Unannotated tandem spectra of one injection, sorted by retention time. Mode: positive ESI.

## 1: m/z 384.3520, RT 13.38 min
69.074=0.66  149.130=0.49
185.131=0.47  187.111=1.00
252.102=0.63  252.114=0.83
273.136=0.93  321.314=0.49
343.302=0.49  353.235=0.46

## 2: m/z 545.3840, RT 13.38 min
125.103=0.44  143.109=0.44
179.134=0.73  192.095=0.41
240.207=0.94  334.264=0.54
374.775=1.00  431.348=0.40
514.394=0.41  528.327=0.57

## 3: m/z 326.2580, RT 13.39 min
240.183=0.63  241.087=0.82
242.097=0.45  244.191=0.51
254.953=0.53  269.130=0.73
270.133=0.74  282.105=0.59
284.159=1.00  285.235=0.41

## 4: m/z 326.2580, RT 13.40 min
186.131=0.57  187.121=1.00
207.122=0.83  212.147=0.78
241.086=0.61  268.137=0.78
269.130=0.63  283.131=0.65
298.164=0.91  320.084=0.63

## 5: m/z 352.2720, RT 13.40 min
119.085=0.34  150.067=0.20
151.155=0.38  157.102=0.21
177.085=0.21  179.076=0.22
202.167=0.63  223.066=0.19
269.219=0.46  352.274=1.00

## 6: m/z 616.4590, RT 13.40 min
101.059=0.03  111.043=0.03
255.199=0.06  327.254=1.00
328.263=0.21

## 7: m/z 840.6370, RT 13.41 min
187.167=0.03  227.199=0.72
227.209=0.31  228.209=0.04
609.493=0.02  617.414=0.03
634.506=0.04  823.620=0.03
840.644=1.00

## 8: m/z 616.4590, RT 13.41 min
129.053=0.05  201.120=0.09
214.139=0.03  327.256=1.00
328.259=0.14

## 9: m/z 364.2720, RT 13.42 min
194.172=0.40  197.137=0.42
237.104=0.40  242.150=0.60
254.208=0.56  263.132=0.79
282.285=0.48  304.162=0.58
346.261=0.60  364.277=1.00

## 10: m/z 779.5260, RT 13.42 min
117.094=0.85  131.074=0.85
238.196=0.96  265.189=1.00
271.265=0.70  488.372=0.74
523.238=0.74  612.350=0.70
679.582=0.93  728.489=0.78

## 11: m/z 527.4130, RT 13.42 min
125.057=0.62  133.094=0.82
133.103=0.64  149.135=0.51
191.183=0.67  258.099=0.51
283.175=0.56  309.205=1.00
327.190=0.59  405.127=0.62

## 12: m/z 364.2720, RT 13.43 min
135.115=0.24  163.155=0.28
179.080=0.23  227.171=0.20
241.207=0.23  279.173=0.38
291.156=0.20  305.140=0.37
328.297=0.20  364.276=1.00

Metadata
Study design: Root exudates of about 19 cover crop species were profiled by untapped LC-MS/MS in data-dependent acquisition mode. Each species has about three replicates, alongside pooled QC and blank samples. The design supports comparing exudate profiles between species.
Sample: run type: blank
Dataset: CoverCrop RootExudates LCMS/MS DDA
Tags: cover crops
MassIVE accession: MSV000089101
